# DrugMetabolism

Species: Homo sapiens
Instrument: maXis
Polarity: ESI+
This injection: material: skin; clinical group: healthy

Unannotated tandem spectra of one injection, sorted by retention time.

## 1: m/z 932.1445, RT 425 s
| m/z | rel. int. |
|---|---|
| 932.1458 | 100 |
| 930.6383 | 20 |
| 930.1711 | 7 |
| 929.6708 | 11 |
| 929.1673 | 11 |
| 928.6577 | 2 |
| 928.1570 | 2 |
| 853.5861 | 3 |
| 737.5074 | 2 |
| 679.4578 | 2 |
| 621.4189 | 2 |
| 619.4116 | 2 |
| 563.3617 | 2 |
| 505.3331 | 2 |
| 447.2906 | 2 |
| 302.2057 | 2 |
| 273.1829 | 2 |
| 244.1662 | 2 |
| 215.1414 | 2 |
| 186.1221 | 2 |
| 175.1295 | 3 |
| 117.0859 | 2 |

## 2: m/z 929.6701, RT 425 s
| m/z | rel. int. |
|---|---|
| 929.6653 | 100 |
| 928.1501 | 21 |
| 854.5818 | 17 |
| 853.5822 | 19 |
| 796.5547 | 13 |
| 795.5261 | 19 |
| 738.5085 | 11 |
| 737.5034 | 29 |
| 680.4714 | 10 |
| 679.4593 | 31 |
| 621.4128 | 34 |
| 563.3752 | 21 |
| 506.3385 | 12 |
| 505.3348 | 33 |
| 447.2928 | 21 |
| 235.1619 | 10 |
| 233.1735 | 13 |
| 215.1495 | 11 |
| 186.1194 | 22 |
| 175.1298 | 35 |
| 117.0848 | 18 |
| 99.0742 | 19 |

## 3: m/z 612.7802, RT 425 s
| m/z | rel. int. |
|---|---|
| 563.3759 | 26 |
| 447.2919 | 32 |
| 389.2572 | 27 |
| 291.2141 | 34 |
| 244.1673 | 30 |
| 233.1751 | 31 |
| 215.1446 | 35 |
| 195.1458 | 36 |
| 186.1195 | 38 |
| 185.1173 | 20 |
| 177.1152 | 30 |
| 175.1304 | 81 |
| 166.1240 | 63 |
| 159.1336 | 20 |
| 157.1196 | 28 |
| 137.1020 | 63 |
| 117.0862 | 100 |
| 115.0708 | 29 |
| 108.0805 | 86 |
| 101.0894 | 25 |
| 99.0745 | 48 |
| 87.0356 | 20 |

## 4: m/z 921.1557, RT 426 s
| m/z | rel. int. |
|---|---|
| 917.6205 | 56 |
| 917.1154 | 77 |
| 853.5804 | 55 |
| 795.5448 | 61 |
| 737.4974 | 58 |
| 679.4538 | 68 |
| 621.4162 | 61 |
| 563.3793 | 65 |
| 505.3344 | 54 |
| 447.2950 | 59 |
| 389.2610 | 53 |
| 360.2502 | 44 |
| 302.2065 | 86 |
| 273.1866 | 67 |
| 244.1628 | 73 |
| 233.1718 | 66 |
| 215.1445 | 85 |
| 186.1223 | 64 |
| 175.1295 | 86 |
| 157.1182 | 47 |
| 117.0860 | 100 |
| 115.0700 | 51 |

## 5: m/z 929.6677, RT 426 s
| m/z | rel. int. |
|---|---|
| 929.6640 | 100 |
| 911.6234 | 29 |
| 853.5777 | 23 |
| 795.5507 | 31 |
| 738.5118 | 14 |
| 737.5055 | 40 |
| 680.4536 | 16 |
| 679.4653 | 37 |
| 621.4197 | 48 |
| 563.3757 | 22 |
| 505.3330 | 33 |
| 447.2915 | 23 |
| 389.2815 | 15 |
| 389.2471 | 15 |
| 360.2417 | 15 |
| 244.1644 | 19 |
| 215.1443 | 24 |
| 186.1221 | 21 |
| 157.1165 | 20 |
| 117.0861 | 37 |
| 101.0886 | 14 |
| 99.0729 | 16 |

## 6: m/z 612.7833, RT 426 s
| m/z | rel. int. |
|---|---|
| 563.3659 | 23 |
| 505.3337 | 49 |
| 447.2906 | 35 |
| 389.2497 | 43 |
| 291.2144 | 27 |
| 273.1863 | 29 |
| 234.8306 | 21 |
| 233.1729 | 99 |
| 224.1687 | 29 |
| 215.1467 | 62 |
| 195.7995 | 38 |
| 195.1451 | 47 |
| 186.1203 | 39 |
| 175.1304 | 96 |
| 166.1263 | 40 |
| 157.1182 | 25 |
| 137.1020 | 96 |
| 117.0854 | 83 |
| 115.0702 | 34 |
| 108.0811 | 100 |
| 99.0738 | 23 |
| 87.0378 | 31 |

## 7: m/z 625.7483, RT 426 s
| m/z | rel. int. |
|---|---|
| 624.0329 | 12 |
| 623.0305 | 65 |
| 622.0285 | 100 |
| 558.0193 | 2 |
| 541.0055 | 2 |
| 540.0054 | 8 |
| 477.9875 | 4 |

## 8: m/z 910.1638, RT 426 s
| m/z | rel. int. |
|---|---|
| 541.3959 | 14 |
| 407.2985 | 13 |
| 349.2561 | 28 |
| 320.2380 | 15 |
| 291.7172 | 12 |
| 291.2153 | 49 |
| 262.1949 | 46 |
| 233.1728 | 100 |
| 204.1513 | 30 |
| 195.1465 | 22 |
| 176.1322 | 12 |
| 175.1296 | 90 |
| 166.1243 | 28 |
| 159.1343 | 15 |
| 157.1188 | 28 |
| 137.1025 | 26 |
| 117.0860 | 72 |
| 115.0692 | 23 |
| 108.0800 | 18 |
| 101.0906 | 25 |
| 99.0745 | 29 |
| 87.0378 | 15 |

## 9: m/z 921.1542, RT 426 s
| m/z | rel. int. |
|---|---|
| 917.6227 | 43 |
| 917.1202 | 66 |
| 853.5802 | 46 |
| 795.5443 | 61 |
| 737.4976 | 59 |
| 679.4575 | 79 |
| 621.4193 | 88 |
| 563.3784 | 50 |
| 505.3370 | 56 |
| 447.2900 | 57 |
| 389.2486 | 56 |
| 360.2478 | 46 |
| 331.2246 | 39 |
| 302.2076 | 77 |
| 273.1867 | 77 |
| 244.1637 | 74 |
| 215.1427 | 100 |
| 186.1217 | 73 |
| 175.1293 | 82 |
| 117.0861 | 62 |
| 115.0702 | 39 |
| 101.0898 | 44 |

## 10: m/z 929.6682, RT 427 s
| m/z | rel. int. |
|---|---|
| 929.6671 | 100 |
| 928.1632 | 8 |
| 926.6924 | 10 |
| 920.6559 | 8 |
| 911.6251 | 15 |
| 853.5840 | 13 |
| 796.5405 | 10 |
| 795.5434 | 18 |
| 738.5061 | 10 |
| 737.4989 | 24 |
| 679.4605 | 17 |
| 621.4201 | 15 |
| 563.3784 | 19 |
| 505.3406 | 14 |
| 447.2912 | 9 |
| 360.2472 | 9 |
| 331.2085 | 10 |
| 302.2096 | 8 |
| 233.1692 | 8 |
| 215.1421 | 9 |
| 175.1288 | 16 |
| 99.0723 | 11 |

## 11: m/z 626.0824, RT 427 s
| m/z | rel. int. |
|---|---|
| 624.0336 | 18 |
| 623.0310 | 100 |
| 622.0269 | 19 |
| 541.0101 | 3 |
| 540.0052 | 3 |
| 233.1708 | 3 |
| 203.0907 | 2 |
| 193.7702 | 4 |
| 175.1291 | 3 |
| 117.0861 | 2 |

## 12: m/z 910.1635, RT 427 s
| m/z | rel. int. |
|---|---|
| 599.4385 | 11 |
| 425.3095 | 13 |
| 407.2997 | 12 |
| 349.2577 | 24 |
| 320.2380 | 20 |
| 291.7191 | 12 |
| 291.2151 | 56 |
| 262.1952 | 49 |
| 233.1722 | 92 |
| 215.1620 | 11 |
| 204.1517 | 33 |
| 195.1467 | 18 |
| 175.1298 | 100 |
| 166.1246 | 25 |
| 159.1339 | 16 |
| 157.1181 | 31 |
| 137.1022 | 34 |
| 117.0857 | 78 |
| 115.0708 | 32 |
| 108.0801 | 25 |
| 101.0904 | 32 |
| 99.0750 | 23 |

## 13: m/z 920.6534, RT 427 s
| m/z | rel. int. |
|---|---|
| 853.5844 | 46 |
| 795.5448 | 53 |
| 737.5007 | 53 |
| 680.4642 | 36 |
| 679.4578 | 68 |
| 621.4171 | 58 |
| 563.3792 | 50 |
| 505.3391 | 51 |
| 447.2944 | 63 |
| 389.2585 | 36 |
| 331.2270 | 60 |
| 302.2068 | 69 |
| 273.1859 | 100 |
| 244.1647 | 79 |
| 233.1729 | 55 |
| 215.1434 | 53 |
| 186.1219 | 71 |
| 175.1300 | 74 |
| 157.1177 | 47 |
| 117.0863 | 64 |
| 101.0905 | 42 |
| 99.0749 | 36 |

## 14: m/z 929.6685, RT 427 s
| m/z | rel. int. |
|---|---|
| 929.6652 | 100 |
| 927.1906 | 17 |
| 911.6206 | 17 |
| 854.5938 | 13 |
| 853.5913 | 11 |
| 795.5443 | 25 |
| 738.5034 | 16 |
| 737.5008 | 32 |
| 679.4563 | 15 |
| 622.4334 | 12 |
| 621.4266 | 21 |
| 563.3753 | 24 |
| 505.3317 | 27 |
| 447.2927 | 25 |
| 389.2471 | 15 |
| 273.1856 | 12 |
| 233.1719 | 20 |
| 215.1472 | 10 |
| 186.1179 | 10 |
| 175.1307 | 22 |
| 157.0991 | 11 |
| 99.0747 | 11 |

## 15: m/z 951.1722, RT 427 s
| m/z | rel. int. |
|---|---|
| 911.6280 | 29 |
| 853.5866 | 56 |
| 795.5446 | 60 |
| 737.5032 | 89 |
| 679.4586 | 50 |
| 621.4211 | 74 |
| 563.3848 | 90 |
| 505.3404 | 50 |
| 476.3410 | 31 |
| 447.2923 | 49 |
| 389.2609 | 44 |
| 360.2504 | 33 |
| 331.2249 | 55 |
| 302.2088 | 67 |
| 273.1850 | 100 |
| 244.1653 | 58 |
| 233.1724 | 42 |
| 215.1421 | 53 |
| 186.1212 | 58 |
| 175.1295 | 66 |
| 117.0861 | 75 |
| 101.0895 | 31 |

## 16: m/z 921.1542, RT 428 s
| m/z | rel. int. |
|---|---|
| 853.5858 | 32 |
| 795.5397 | 40 |
| 737.5030 | 56 |
| 679.4607 | 53 |
| 621.4195 | 57 |
| 563.3797 | 47 |
| 505.3363 | 42 |
| 447.2951 | 47 |
| 389.2577 | 35 |
| 360.2495 | 39 |
| 331.2279 | 67 |
| 302.2065 | 79 |
| 273.1848 | 92 |
| 244.1639 | 100 |
| 233.1733 | 60 |
| 215.1434 | 81 |
| 186.1216 | 90 |
| 175.1302 | 74 |
| 157.1179 | 30 |
| 117.0858 | 71 |
| 101.0906 | 51 |
| 99.0748 | 33 |

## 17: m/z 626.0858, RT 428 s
| m/z | rel. int. |
|---|---|
| 624.0314 | 24 |
| 623.0312 | 100 |
| 622.0280 | 20 |
| 541.0085 | 4 |
| 540.0089 | 3 |
| 233.1091 | 2 |
| 232.1122 | 4 |
| 213.1181 | 2 |
| 203.0890 | 2 |
| 194.1027 | 2 |
| 193.7710 | 3 |
| 175.1310 | 4 |
| 155.0753 | 3 |
| 117.0852 | 5 |
| 115.0689 | 2 |
| 99.0743 | 2 |

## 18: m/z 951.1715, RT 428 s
| m/z | rel. int. |
|---|---|
| 921.1492 | 41 |
| 920.6566 | 34 |
| 853.5872 | 52 |
| 795.5425 | 40 |
| 737.5018 | 64 |
| 679.4625 | 81 |
| 621.4163 | 83 |
| 563.3766 | 57 |
| 505.3401 | 58 |
| 447.3045 | 69 |
| 389.2577 | 47 |
| 360.2492 | 33 |
| 331.2312 | 43 |
| 302.2065 | 77 |
| 291.2143 | 43 |
| 273.1856 | 50 |
| 244.1639 | 67 |
| 215.1426 | 61 |
| 186.1217 | 87 |
| 175.1299 | 100 |
| 117.0867 | 59 |
| 101.0910 | 51 |

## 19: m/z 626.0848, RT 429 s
| m/z | rel. int. |
|---|---|
| 624.0322 | 18 |
| 623.0320 | 100 |
| 622.0287 | 17 |
| 541.0101 | 3 |
| 233.1715 | 3 |
| 232.1124 | 2 |
| 213.7825 | 4 |
| 194.1031 | 2 |
| 193.7713 | 3 |
| 175.1294 | 4 |
| 166.1240 | 2 |
| 137.1035 | 3 |
| 117.0854 | 5 |
| 115.0709 | 3 |
| 108.0789 | 3 |

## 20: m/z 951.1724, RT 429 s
| m/z | rel. int. |
|---|---|
| 921.1550 | 42 |
| 920.6533 | 43 |
| 853.5878 | 40 |
| 795.5464 | 46 |
| 737.5074 | 74 |
| 679.4628 | 88 |
| 621.4193 | 83 |
| 563.3764 | 82 |
| 505.3413 | 76 |
| 447.2932 | 52 |
| 389.2572 | 63 |
| 331.2289 | 67 |
| 302.2097 | 60 |
| 291.2161 | 36 |
| 273.1851 | 95 |
| 244.1651 | 100 |
| 233.1717 | 96 |
| 215.1429 | 37 |
| 186.1212 | 97 |
| 175.1291 | 90 |
| 157.1019 | 46 |
| 117.0851 | 59 |

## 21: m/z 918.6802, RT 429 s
| m/z | rel. int. |
|---|---|
| 853.5865 | 49 |
| 795.5443 | 68 |
| 737.5025 | 74 |
| 679.4600 | 81 |
| 621.4191 | 73 |
| 563.3763 | 58 |
| 505.3361 | 62 |
| 447.2934 | 65 |
| 389.2568 | 51 |
| 331.2263 | 51 |
| 302.2073 | 90 |
| 273.1846 | 100 |
| 244.1644 | 90 |
| 233.1730 | 65 |
| 215.1452 | 83 |
| 186.1210 | 72 |
| 175.1298 | 87 |
| 157.1176 | 51 |
| 117.0856 | 88 |
| 115.0698 | 35 |
| 101.0905 | 56 |
| 99.0746 | 43 |

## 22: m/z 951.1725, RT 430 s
| m/z | rel. int. |
|---|---|
| 920.6496 | 45 |
| 853.5887 | 40 |
| 795.5377 | 47 |
| 737.5077 | 67 |
| 735.4838 | 41 |
| 679.4554 | 61 |
| 621.4188 | 100 |
| 563.3824 | 60 |
| 505.3461 | 44 |
| 447.2941 | 56 |
| 389.2625 | 70 |
| 360.2461 | 42 |
| 331.2263 | 62 |
| 302.2041 | 97 |
| 273.1843 | 91 |
| 244.1651 | 88 |
| 233.1730 | 72 |
| 215.1430 | 53 |
| 186.1215 | 86 |
| 175.1289 | 77 |
| 157.1158 | 75 |
| 117.0869 | 87 |

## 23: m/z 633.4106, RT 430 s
| m/z | rel. int. |
|---|---|
| 633.4141 | 100 |
| 631.5010 | 20 |
| 630.0963 | 25 |
| 629.7635 | 94 |
| 621.4299 | 27 |
| 564.3794 | 19 |
| 563.3768 | 20 |
| 505.3239 | 20 |
| 447.2870 | 21 |
| 389.2686 | 23 |
| 313.2101 | 23 |
| 247.0450 | 19 |
| 215.1440 | 22 |
| 186.1226 | 32 |
| 175.1279 | 23 |
| 166.1202 | 21 |
| 157.1233 | 19 |
| 137.1037 | 18 |
| 117.0841 | 56 |
| 115.0704 | 26 |
| 108.0791 | 38 |
| 99.0752 | 42 |

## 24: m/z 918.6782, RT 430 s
| m/z | rel. int. |
|---|---|
| 853.5834 | 42 |
| 795.5434 | 52 |
| 738.5071 | 36 |
| 737.5013 | 55 |
| 679.4645 | 83 |
| 621.4215 | 60 |
| 563.3761 | 62 |
| 505.3382 | 55 |
| 447.2968 | 56 |
| 389.2550 | 39 |
| 331.2261 | 35 |
| 302.2062 | 63 |
| 273.1854 | 100 |
| 244.1650 | 79 |
| 233.1729 | 41 |
| 215.1435 | 72 |
| 206.1372 | 43 |
| 186.1215 | 72 |
| 175.1291 | 73 |
| 157.1190 | 46 |
| 117.0859 | 86 |
| 99.0752 | 37 |

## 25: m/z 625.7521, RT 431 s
| m/z | rel. int. |
|---|---|
| 624.0338 | 15 |
| 623.0325 | 69 |
| 622.0289 | 100 |
| 558.0178 | 3 |
| 541.0099 | 2 |
| 540.0051 | 5 |
| 477.9897 | 3 |
| 413.9749 | 2 |
| 245.9327 | 2 |
| 213.1181 | 2 |
| 193.7709 | 4 |
| 175.1292 | 4 |
| 117.0861 | 4 |

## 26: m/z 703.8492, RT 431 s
| m/z | rel. int. |
|---|---|
| 542.4003 | 14 |
| 366.1244 | 16 |
| 365.1335 | 89 |
| 349.2611 | 19 |
| 291.2161 | 18 |
| 262.1932 | 12 |
| 233.1716 | 39 |
| 215.1610 | 16 |
| 204.1515 | 17 |
| 195.1472 | 31 |
| 175.1301 | 76 |
| 173.1048 | 14 |
| 166.1240 | 19 |
| 157.1159 | 31 |
| 137.0993 | 34 |
| 117.0853 | 100 |
| 115.0716 | 28 |
| 108.0807 | 62 |
| 101.0863 | 14 |
| 101.0541 | 13 |
| 99.0766 | 16 |
| 87.0390 | 16 |

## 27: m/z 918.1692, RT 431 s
| m/z | rel. int. |
|---|---|
| 853.5848 | 51 |
| 795.5446 | 50 |
| 737.5020 | 61 |
| 679.4594 | 72 |
| 621.4161 | 84 |
| 563.3802 | 68 |
| 505.3360 | 73 |
| 447.2971 | 53 |
| 389.2526 | 70 |
| 360.2488 | 37 |
| 331.2257 | 41 |
| 302.2055 | 93 |
| 273.1848 | 100 |
| 244.1640 | 89 |
| 233.1745 | 51 |
| 215.1425 | 95 |
| 186.1216 | 92 |
| 175.1298 | 61 |
| 157.1167 | 42 |
| 157.1005 | 38 |
| 117.0859 | 77 |
| 99.0744 | 39 |

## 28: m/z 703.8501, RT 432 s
| m/z | rel. int. |
|---|---|
| 541.3941 | 10 |
| 483.3462 | 12 |
| 425.3166 | 19 |
| 366.1360 | 15 |
| 365.1341 | 100 |
| 349.2617 | 15 |
| 325.2752 | 10 |
| 291.2139 | 46 |
| 283.2605 | 13 |
| 262.1916 | 13 |
| 233.1739 | 56 |
| 224.1677 | 13 |
| 204.1510 | 17 |
| 175.1295 | 81 |
| 166.1220 | 36 |
| 137.1022 | 54 |
| 117.0867 | 84 |
| 115.0706 | 19 |
| 108.0804 | 58 |
| 101.0890 | 22 |
| 99.0741 | 39 |
| 87.0366 | 41 |

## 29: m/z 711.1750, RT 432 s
| m/z | rel. int. |
|---|---|
| 709.5687 | 20 |
| 707.5438 | 15 |
| 679.4645 | 19 |
| 563.3817 | 18 |
| 505.3365 | 51 |
| 447.2957 | 23 |
| 389.2613 | 16 |
| 366.1398 | 75 |
| 365.1358 | 92 |
| 291.2197 | 31 |
| 244.1623 | 16 |
| 233.1730 | 100 |
| 215.1449 | 19 |
| 195.1457 | 18 |
| 175.1266 | 49 |
| 173.1107 | 15 |
| 166.1238 | 46 |
| 158.1206 | 18 |
| 117.0872 | 67 |
| 115.0702 | 25 |
| 108.0802 | 34 |
| 81.0232 | 19 |

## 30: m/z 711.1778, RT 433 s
| m/z | rel. int. |
|---|---|
| 679.4600 | 37 |
| 621.4320 | 20 |
| 447.2923 | 19 |
| 389.2464 | 22 |
| 367.1430 | 21 |
| 366.1405 | 44 |
| 365.1364 | 100 |
| 349.2563 | 21 |
| 273.1917 | 33 |
| 233.1736 | 45 |
| 224.1704 | 26 |
| 215.1495 | 42 |
| 215.1332 | 21 |
| 195.1454 | 42 |
| 175.1326 | 22 |
| 166.1279 | 30 |
| 159.1305 | 22 |
| 157.1196 | 21 |
| 137.1015 | 67 |
| 117.0867 | 63 |
| 115.0714 | 55 |
| 108.0803 | 67 |

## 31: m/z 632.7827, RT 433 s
| m/z | rel. int. |
|---|---|
| 630.0938 | 24 |
| 629.7664 | 55 |
| 629.4256 | 100 |
| 629.0948 | 84 |
| 622.0276 | 15 |
| 621.4182 | 21 |
| 619.4022 | 14 |
| 505.3326 | 17 |
| 503.3198 | 19 |
| 447.2959 | 16 |
| 291.2142 | 14 |
| 282.1954 | 16 |
| 233.1701 | 18 |
| 203.1017 | 21 |
| 181.0968 | 14 |
| 175.1311 | 22 |
| 174.0715 | 22 |
| 166.1243 | 29 |
| 117.0858 | 44 |
| 115.0719 | 19 |
| 108.0801 | 25 |
| 99.0738 | 22 |

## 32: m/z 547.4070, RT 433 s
| m/z | rel. int. |
|---|---|
| 545.4348 | 9 |
| 544.2955 | 11 |
| 536.4247 | 13 |
| 532.5017 | 10 |
| 429.2296 | 9 |
| 413.9667 | 11 |
| 338.1043 | 11 |
| 337.1030 | 55 |
| 323.1479 | 37 |
| 306.1345 | 41 |
| 305.1377 | 100 |
| 248.9766 | 8 |
| 233.9419 | 10 |
| 224.1807 | 9 |
| 215.0361 | 8 |
| 209.1922 | 9 |
| 193.0109 | 50 |
| 183.0741 | 10 |
| 149.0299 | 9 |
| 147.1169 | 8 |
| 119.0773 | 8 |
| 113.1261 | 9 |

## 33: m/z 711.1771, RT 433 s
| m/z | rel. int. |
|---|---|
| 709.5430 | 33 |
| 708.4995 | 19 |
| 707.5349 | 23 |
| 679.4576 | 20 |
| 621.4144 | 29 |
| 563.3797 | 31 |
| 505.3303 | 20 |
| 447.2989 | 22 |
| 366.1385 | 43 |
| 365.1385 | 95 |
| 262.1975 | 18 |
| 244.1634 | 27 |
| 233.1708 | 56 |
| 215.1536 | 18 |
| 195.7995 | 20 |
| 186.1208 | 19 |
| 175.1272 | 40 |
| 166.1243 | 61 |
| 137.1028 | 41 |
| 117.0877 | 100 |
| 115.0731 | 18 |
| 108.0806 | 31 |

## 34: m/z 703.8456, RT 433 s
| m/z | rel. int. |
|---|---|
| 701.5056 | 8 |
| 541.3940 | 7 |
| 367.2648 | 13 |
| 366.1422 | 16 |
| 365.1357 | 100 |
| 309.2282 | 7 |
| 271.1915 | 6 |
| 259.2455 | 6 |
| 233.1733 | 75 |
| 215.1438 | 9 |
| 204.1528 | 15 |
| 195.1476 | 6 |
| 175.1292 | 53 |
| 166.1243 | 26 |
| 157.1185 | 14 |
| 137.1015 | 22 |
| 117.0867 | 67 |
| 115.0685 | 26 |
| 108.0798 | 36 |
| 101.0908 | 20 |
| 99.0748 | 25 |
| 87.0378 | 21 |

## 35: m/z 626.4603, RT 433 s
| m/z | rel. int. |
|---|---|
| 624.0338 | 31 |
| 623.0316 | 100 |
| 622.0344 | 6 |
| 559.0225 | 3 |
| 541.0062 | 5 |
| 478.9931 | 2 |
| 233.1801 | 3 |
| 213.1185 | 3 |
| 193.7686 | 2 |
| 175.1260 | 3 |
| 174.0690 | 3 |
| 137.1027 | 3 |
| 117.0865 | 5 |
| 108.0836 | 2 |
| 99.0753 | 3 |

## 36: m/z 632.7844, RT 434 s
| m/z | rel. int. |
|---|---|
| 629.7610 | 68 |
| 629.4252 | 100 |
| 629.0908 | 70 |
| 621.4131 | 28 |
| 505.3323 | 17 |
| 503.3226 | 23 |
| 309.8523 | 20 |
| 262.1880 | 19 |
| 234.8263 | 19 |
| 233.1738 | 15 |
| 215.1431 | 45 |
| 195.1462 | 24 |
| 175.1289 | 62 |
| 166.1249 | 39 |
| 157.1187 | 53 |
| 157.0984 | 28 |
| 137.1035 | 42 |
| 117.0870 | 42 |
| 115.0714 | 25 |
| 101.0892 | 24 |
| 99.0753 | 48 |
| 81.0250 | 27 |

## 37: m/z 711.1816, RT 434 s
| m/z | rel. int. |
|---|---|
| 709.5465 | 19 |
| 707.5594 | 12 |
| 563.3732 | 17 |
| 447.2946 | 17 |
| 366.1374 | 51 |
| 365.1347 | 100 |
| 273.1849 | 15 |
| 253.8416 | 13 |
| 233.1769 | 50 |
| 215.1413 | 21 |
| 206.1332 | 11 |
| 195.1475 | 24 |
| 186.1235 | 18 |
| 177.1149 | 11 |
| 175.1270 | 28 |
| 166.1266 | 21 |
| 157.1176 | 21 |
| 137.1014 | 38 |
| 117.0860 | 43 |
| 108.0824 | 24 |
| 99.0728 | 17 |
| 87.0381 | 12 |

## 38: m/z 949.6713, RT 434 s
| m/z | rel. int. |
|---|---|
| 947.1558 | 45 |
| 946.6508 | 60 |
| 946.1435 | 100 |
| 945.6393 | 94 |
| 679.4600 | 32 |
| 621.4156 | 28 |
| 563.3848 | 39 |
| 505.3361 | 41 |
| 331.2269 | 36 |
| 302.2076 | 47 |
| 273.1837 | 40 |
| 272.1750 | 32 |
| 244.1626 | 44 |
| 233.1715 | 37 |
| 215.1431 | 46 |
| 206.1341 | 31 |
| 186.1221 | 41 |
| 175.1308 | 47 |
| 157.1015 | 28 |
| 117.0843 | 52 |
| 99.0750 | 40 |
| 87.0390 | 34 |

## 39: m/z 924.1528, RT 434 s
| m/z | rel. int. |
|---|---|
| 911.6298 | 42 |
| 795.5469 | 75 |
| 737.4990 | 37 |
| 679.4585 | 71 |
| 621.4205 | 45 |
| 563.3792 | 66 |
| 505.3337 | 44 |
| 447.2992 | 40 |
| 389.2508 | 64 |
| 331.2274 | 37 |
| 302.7067 | 42 |
| 302.2058 | 41 |
| 273.1844 | 83 |
| 244.1620 | 52 |
| 233.1732 | 47 |
| 215.1446 | 53 |
| 206.1367 | 46 |
| 186.1211 | 100 |
| 175.1287 | 59 |
| 157.1173 | 56 |
| 117.0865 | 76 |
| 99.0747 | 39 |

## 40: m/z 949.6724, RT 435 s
| m/z | rel. int. |
|---|---|
| 947.1530 | 37 |
| 946.6467 | 79 |
| 946.1399 | 100 |
| 945.6406 | 100 |
| 737.5056 | 18 |
| 679.4637 | 25 |
| 505.3342 | 29 |
| 447.2975 | 29 |
| 445.2745 | 19 |
| 360.2447 | 17 |
| 331.2282 | 22 |
| 302.2109 | 23 |
| 273.1843 | 39 |
| 244.1630 | 23 |
| 235.1579 | 25 |
| 233.1752 | 32 |
| 215.1431 | 44 |
| 186.1212 | 21 |
| 175.1290 | 26 |
| 157.1249 | 28 |
| 117.0844 | 20 |
| 115.0704 | 19 |

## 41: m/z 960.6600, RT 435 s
| m/z | rel. int. |
|---|---|
| 960.6630 | 100 |
| 958.6873 | 6 |
| 958.1909 | 4 |
| 957.6732 | 8 |
| 949.6683 | 3 |
| 854.5969 | 3 |
| 853.5912 | 4 |
| 853.5446 | 3 |
| 679.4670 | 4 |
| 447.2973 | 3 |
| 349.2522 | 3 |
| 302.2323 | 3 |
| 299.7278 | 3 |
| 258.1593 | 3 |
| 234.1782 | 3 |
| 233.1690 | 3 |
| 215.1420 | 5 |
| 203.0981 | 3 |
| 185.1201 | 3 |
| 175.1281 | 4 |
| 115.0686 | 3 |
| 101.0884 | 5 |

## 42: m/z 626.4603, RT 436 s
| m/z | rel. int. |
|---|---|
| 624.0320 | 30 |
| 623.0313 | 100 |
| 622.0325 | 5 |
| 541.0043 | 4 |
| 233.1719 | 5 |
| 175.1298 | 10 |
| 166.1236 | 5 |
| 157.1183 | 3 |
| 137.1032 | 6 |
| 117.0861 | 14 |
| 115.0706 | 5 |
| 108.0800 | 10 |
| 87.0373 | 2 |

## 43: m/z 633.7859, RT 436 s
| m/z | rel. int. |
|---|---|
| 621.4022 | 18 |
| 563.3743 | 20 |
| 447.2902 | 24 |
| 398.2699 | 15 |
| 291.2177 | 21 |
| 273.1863 | 26 |
| 253.8427 | 16 |
| 233.1735 | 59 |
| 224.1689 | 26 |
| 203.7714 | 18 |
| 197.1102 | 16 |
| 195.1485 | 22 |
| 175.1288 | 31 |
| 166.1281 | 31 |
| 157.1181 | 40 |
| 157.1018 | 17 |
| 137.1039 | 29 |
| 118.0864 | 15 |
| 117.0872 | 80 |
| 108.0801 | 100 |
| 99.0740 | 34 |
| 87.0373 | 19 |

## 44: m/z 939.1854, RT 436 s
| m/z | rel. int. |
|---|---|
| 599.4312 | 12 |
| 483.3507 | 13 |
| 367.2637 | 16 |
| 349.2586 | 28 |
| 320.2335 | 15 |
| 291.2149 | 36 |
| 262.1953 | 32 |
| 233.1735 | 70 |
| 231.1552 | 11 |
| 204.1531 | 22 |
| 195.1441 | 15 |
| 176.1304 | 12 |
| 175.1305 | 100 |
| 166.1224 | 19 |
| 159.1358 | 16 |
| 157.1195 | 20 |
| 137.1010 | 19 |
| 117.0860 | 50 |
| 115.0701 | 17 |
| 101.0894 | 23 |
| 99.0740 | 22 |
| 87.0364 | 19 |

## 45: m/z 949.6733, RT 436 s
| m/z | rel. int. |
|---|---|
| 947.1462 | 25 |
| 946.6453 | 53 |
| 946.1414 | 100 |
| 945.6440 | 63 |
| 737.5004 | 19 |
| 679.4636 | 15 |
| 621.4114 | 14 |
| 619.4064 | 13 |
| 505.3406 | 15 |
| 447.3001 | 13 |
| 331.2243 | 13 |
| 302.2069 | 15 |
| 273.1864 | 22 |
| 233.1759 | 22 |
| 215.1468 | 16 |
| 186.1192 | 23 |
| 175.1286 | 24 |
| 159.1317 | 17 |
| 157.1181 | 21 |
| 157.1001 | 13 |
| 117.0853 | 34 |
| 115.0697 | 18 |

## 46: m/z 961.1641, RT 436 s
| m/z | rel. int. |
|---|---|
| 961.1646 | 100 |
| 959.6586 | 46 |
| 959.1892 | 5 |
| 958.6847 | 9 |
| 958.1852 | 10 |
| 957.7061 | 5 |
| 957.6603 | 5 |
| 957.2126 | 2 |
| 957.1627 | 4 |
| 911.6298 | 2 |
| 737.5076 | 4 |
| 680.4499 | 3 |
| 679.4595 | 4 |
| 619.3972 | 3 |
| 302.1989 | 2 |
| 273.1819 | 3 |
| 215.1400 | 5 |
| 186.1204 | 3 |
| 175.1331 | 2 |
| 159.1319 | 3 |
| 117.0866 | 4 |
| 99.0761 | 2 |

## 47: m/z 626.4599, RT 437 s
| m/z | rel. int. |
|---|---|
| 624.0327 | 23 |
| 623.0323 | 100 |
| 622.0257 | 6 |
| 541.0107 | 3 |
| 367.2707 | 2 |
| 291.2169 | 4 |
| 233.1721 | 9 |
| 204.1531 | 3 |
| 195.1441 | 3 |
| 175.1297 | 15 |
| 166.1254 | 7 |
| 157.1213 | 4 |
| 137.1024 | 4 |
| 118.0880 | 3 |
| 117.0864 | 21 |
| 115.0713 | 4 |
| 108.0805 | 10 |
| 101.0885 | 2 |
| 99.0751 | 5 |
| 87.0381 | 3 |

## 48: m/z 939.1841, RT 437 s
| m/z | rel. int. |
|---|---|
| 541.3896 | 14 |
| 407.3004 | 16 |
| 349.2599 | 24 |
| 320.7404 | 17 |
| 320.2391 | 21 |
| 291.2159 | 45 |
| 262.1938 | 38 |
| 233.1729 | 65 |
| 215.1595 | 14 |
| 204.1515 | 18 |
| 200.1167 | 14 |
| 175.1290 | 100 |
| 166.1242 | 41 |
| 159.1340 | 22 |
| 157.1199 | 32 |
| 137.1027 | 23 |
| 117.0858 | 82 |
| 115.0701 | 41 |
| 108.0809 | 13 |
| 101.0901 | 13 |
| 99.0745 | 24 |
| 87.0384 | 18 |

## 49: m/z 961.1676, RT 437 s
| m/z | rel. int. |
|---|---|
| 961.1663 | 100 |
| 959.6593 | 29 |
| 959.1807 | 6 |
| 958.6880 | 7 |
| 958.1904 | 7 |
| 957.6781 | 4 |
| 911.6514 | 2 |
| 853.5961 | 2 |
| 795.5405 | 2 |
| 737.4954 | 4 |
| 679.4615 | 4 |
| 621.4194 | 3 |
| 505.3224 | 2 |
| 447.3036 | 2 |
| 389.2701 | 2 |
| 273.1890 | 3 |
| 244.1587 | 3 |
| 233.1689 | 3 |
| 186.1184 | 2 |
| 157.1213 | 2 |
| 157.0984 | 2 |
| 117.0858 | 2 |

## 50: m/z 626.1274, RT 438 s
| m/z | rel. int. |
|---|---|
| 624.0370 | 20 |
| 623.0316 | 100 |
| 622.0267 | 16 |
| 541.0035 | 3 |
| 540.0075 | 2 |
| 233.1744 | 10 |
| 204.1503 | 4 |
| 195.1440 | 3 |
| 175.1304 | 13 |
| 166.1240 | 6 |
| 157.1212 | 3 |
| 137.1023 | 6 |
| 117.0859 | 16 |
| 115.0704 | 3 |
| 108.0808 | 7 |
| 101.0915 | 2 |
| 99.0737 | 2 |
| 87.0391 | 3 |

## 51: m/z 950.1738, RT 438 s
| m/z | rel. int. |
|---|---|
| 946.6405 | 72 |
| 946.1444 | 100 |
| 945.6415 | 54 |
| 795.5543 | 44 |
| 737.5002 | 48 |
| 679.4593 | 66 |
| 621.4210 | 52 |
| 505.3404 | 46 |
| 447.3132 | 46 |
| 360.2546 | 41 |
| 331.2288 | 50 |
| 302.2082 | 78 |
| 273.1848 | 58 |
| 244.1635 | 49 |
| 233.1738 | 69 |
| 215.1425 | 64 |
| 186.1216 | 75 |
| 175.1293 | 77 |
| 157.1154 | 50 |
| 117.0854 | 70 |
| 115.0708 | 44 |
| 99.0756 | 42 |

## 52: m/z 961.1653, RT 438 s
| m/z | rel. int. |
|---|---|
| 961.1660 | 100 |
| 959.6641 | 17 |
| 959.1880 | 6 |
| 958.9721 | 3 |
| 958.6973 | 9 |
| 958.1862 | 13 |
| 957.6764 | 4 |
| 911.6172 | 2 |
| 854.5795 | 2 |
| 853.5929 | 3 |
| 679.4603 | 2 |
| 621.4124 | 3 |
| 563.3727 | 3 |
| 389.2483 | 2 |
| 360.2497 | 2 |
| 244.1632 | 2 |
| 215.1591 | 2 |
| 215.1447 | 2 |
| 214.1378 | 2 |
| 206.1368 | 2 |
| 186.1204 | 2 |
| 117.0872 | 3 |

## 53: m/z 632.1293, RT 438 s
| m/z | rel. int. |
|---|---|
| 628.7509 | 24 |
| 563.3733 | 30 |
| 447.2943 | 60 |
| 389.2502 | 27 |
| 331.2048 | 23 |
| 244.1613 | 30 |
| 233.1730 | 71 |
| 215.1428 | 40 |
| 204.1525 | 25 |
| 195.7989 | 28 |
| 195.1452 | 22 |
| 186.1217 | 34 |
| 185.1167 | 27 |
| 175.1303 | 73 |
| 166.1247 | 100 |
| 157.1190 | 39 |
| 137.1044 | 88 |
| 117.0853 | 95 |
| 115.0708 | 40 |
| 108.0811 | 95 |
| 99.0746 | 43 |
| 81.0237 | 39 |

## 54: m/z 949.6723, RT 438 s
| m/z | rel. int. |
|---|---|
| 947.1485 | 31 |
| 946.6400 | 51 |
| 946.1418 | 100 |
| 945.6433 | 70 |
| 853.5842 | 42 |
| 795.5400 | 41 |
| 737.4990 | 65 |
| 679.4634 | 32 |
| 621.4175 | 51 |
| 563.3766 | 42 |
| 505.3466 | 36 |
| 331.2301 | 30 |
| 302.2057 | 39 |
| 273.1850 | 75 |
| 244.1656 | 33 |
| 233.1720 | 60 |
| 215.1440 | 52 |
| 186.1223 | 58 |
| 175.1299 | 100 |
| 157.1196 | 42 |
| 117.0859 | 91 |
| 99.0755 | 50 |

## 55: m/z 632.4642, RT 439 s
| m/z | rel. int. |
|---|---|
| 621.4175 | 19 |
| 563.3781 | 20 |
| 505.3339 | 26 |
| 447.2919 | 34 |
| 389.2437 | 26 |
| 291.2146 | 21 |
| 273.1860 | 31 |
| 244.1644 | 25 |
| 233.1729 | 36 |
| 215.1459 | 52 |
| 195.8027 | 31 |
| 195.1462 | 52 |
| 186.1200 | 36 |
| 175.1266 | 76 |
| 166.1230 | 89 |
| 157.1179 | 32 |
| 137.1018 | 91 |
| 117.0856 | 91 |
| 115.0711 | 46 |
| 108.0806 | 100 |
| 101.0913 | 25 |
| 99.0761 | 42 |

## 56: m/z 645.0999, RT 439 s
| m/z | rel. int. |
|---|---|
| 425.3065 | 21 |
| 409.7723 | 26 |
| 386.2238 | 22 |
| 337.1006 | 36 |
| 320.6804 | 24 |
| 267.1786 | 23 |
| 262.1339 | 32 |
| 261.1310 | 21 |
| 249.0584 | 22 |
| 233.1725 | 55 |
| 214.1199 | 24 |
| 213.7831 | 22 |
| 213.1206 | 20 |
| 203.0937 | 20 |
| 175.1306 | 50 |
| 175.0658 | 19 |
| 174.0683 | 25 |
| 157.1196 | 20 |
| 155.0739 | 20 |
| 117.0859 | 100 |
| 115.0705 | 39 |
| 108.0801 | 61 |

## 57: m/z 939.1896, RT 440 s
| m/z | rel. int. |
|---|---|
| 599.4355 | 15 |
| 407.3041 | 17 |
| 349.2574 | 41 |
| 320.2372 | 36 |
| 291.2155 | 70 |
| 262.1936 | 64 |
| 234.1745 | 16 |
| 233.1733 | 100 |
| 204.1514 | 51 |
| 195.1463 | 20 |
| 176.1317 | 13 |
| 175.1303 | 93 |
| 166.1215 | 14 |
| 159.1351 | 19 |
| 157.1185 | 30 |
| 137.1025 | 29 |
| 117.0853 | 76 |
| 115.0700 | 30 |
| 108.0798 | 34 |
| 101.0910 | 39 |
| 99.0740 | 33 |
| 87.0377 | 23 |

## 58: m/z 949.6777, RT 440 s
| m/z | rel. int. |
|---|---|
| 946.6458 | 41 |
| 946.1456 | 50 |
| 945.6431 | 36 |
| 853.5842 | 66 |
| 795.5439 | 72 |
| 737.5060 | 79 |
| 679.4596 | 89 |
| 621.4188 | 90 |
| 563.3765 | 89 |
| 505.3360 | 72 |
| 447.2912 | 59 |
| 389.2543 | 53 |
| 360.2507 | 34 |
| 331.2277 | 52 |
| 302.2057 | 100 |
| 293.1991 | 30 |
| 273.1835 | 56 |
| 244.1628 | 45 |
| 215.1427 | 46 |
| 186.1220 | 30 |
| 175.1314 | 56 |
| 117.0876 | 88 |

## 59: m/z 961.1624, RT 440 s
| m/z | rel. int. |
|---|---|
| 961.1676 | 100 |
| 959.6595 | 6 |
| 959.1955 | 3 |
| 958.6924 | 6 |
| 958.1885 | 6 |
| 912.6276 | 1 |
| 911.6517 | 1 |
| 853.5956 | 1 |
| 796.5537 | 1 |
| 795.5428 | 2 |
| 737.5032 | 2 |
| 679.4692 | 2 |
| 621.4236 | 2 |
| 563.3757 | 2 |
| 505.3325 | 1 |
| 447.3111 | 1 |
| 389.2525 | 1 |
| 329.1837 | 1 |
| 233.1660 | 1 |
| 157.1186 | 1 |
| 115.0700 | 1 |
| 87.0372 | 1 |

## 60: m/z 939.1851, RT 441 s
| m/z | rel. int. |
|---|---|
| 541.3920 | 13 |
| 425.3105 | 12 |
| 407.3021 | 13 |
| 378.2797 | 14 |
| 349.2561 | 29 |
| 320.2381 | 22 |
| 291.2159 | 64 |
| 262.1942 | 44 |
| 233.1727 | 100 |
| 224.1672 | 14 |
| 204.1516 | 24 |
| 175.1309 | 83 |
| 166.1254 | 20 |
| 159.1348 | 25 |
| 157.1177 | 29 |
| 137.1032 | 18 |
| 117.0857 | 65 |
| 115.0698 | 27 |
| 108.0797 | 18 |
| 101.0908 | 34 |
| 99.0751 | 23 |
| 87.0378 | 21 |

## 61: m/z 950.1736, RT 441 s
| m/z | rel. int. |
|---|---|
| 911.6271 | 63 |
| 853.5851 | 78 |
| 795.5497 | 79 |
| 737.5027 | 87 |
| 679.4592 | 81 |
| 621.4211 | 70 |
| 563.3795 | 56 |
| 505.3362 | 83 |
| 447.2950 | 74 |
| 389.2579 | 66 |
| 331.2270 | 53 |
| 302.2066 | 59 |
| 273.1854 | 100 |
| 244.1641 | 76 |
| 233.1723 | 41 |
| 215.1445 | 46 |
| 186.1214 | 37 |
| 175.1303 | 72 |
| 157.1194 | 37 |
| 117.0856 | 79 |
| 101.0915 | 39 |
| 99.0762 | 42 |

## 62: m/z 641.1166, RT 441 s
| m/z | rel. int. |
|---|---|
| 639.5203 | 39 |
| 621.4109 | 31 |
| 505.3275 | 30 |
| 496.8301 | 45 |
| 467.3060 | 35 |
| 447.2893 | 63 |
| 438.2867 | 69 |
| 409.2659 | 69 |
| 380.2457 | 64 |
| 331.2064 | 36 |
| 325.1943 | 40 |
| 302.1970 | 34 |
| 273.1817 | 46 |
| 248.1606 | 55 |
| 247.8280 | 54 |
| 244.1634 | 44 |
| 229.1505 | 29 |
| 175.1304 | 32 |
| 174.0686 | 44 |
| 157.1213 | 30 |
| 117.0856 | 100 |
| 81.0240 | 30 |

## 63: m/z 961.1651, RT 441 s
| m/z | rel. int. |
|---|---|
| 961.1666 | 100 |
| 959.1891 | 2 |
| 958.6932 | 5 |
| 958.1852 | 6 |
| 911.6343 | 1 |
| 853.5858 | 1 |
| 796.5316 | 1 |
| 795.5458 | 1 |
| 737.5063 | 1 |
| 679.4631 | 1 |
| 622.4229 | 1 |
| 621.4149 | 2 |
| 564.3848 | 2 |
| 563.3757 | 1 |
| 505.3357 | 1 |
| 447.3027 | 2 |
| 390.2590 | 1 |
| 389.2548 | 1 |
| 302.7153 | 1 |
| 233.1680 | 1 |
| 157.1195 | 1 |
| 117.0858 | 1 |
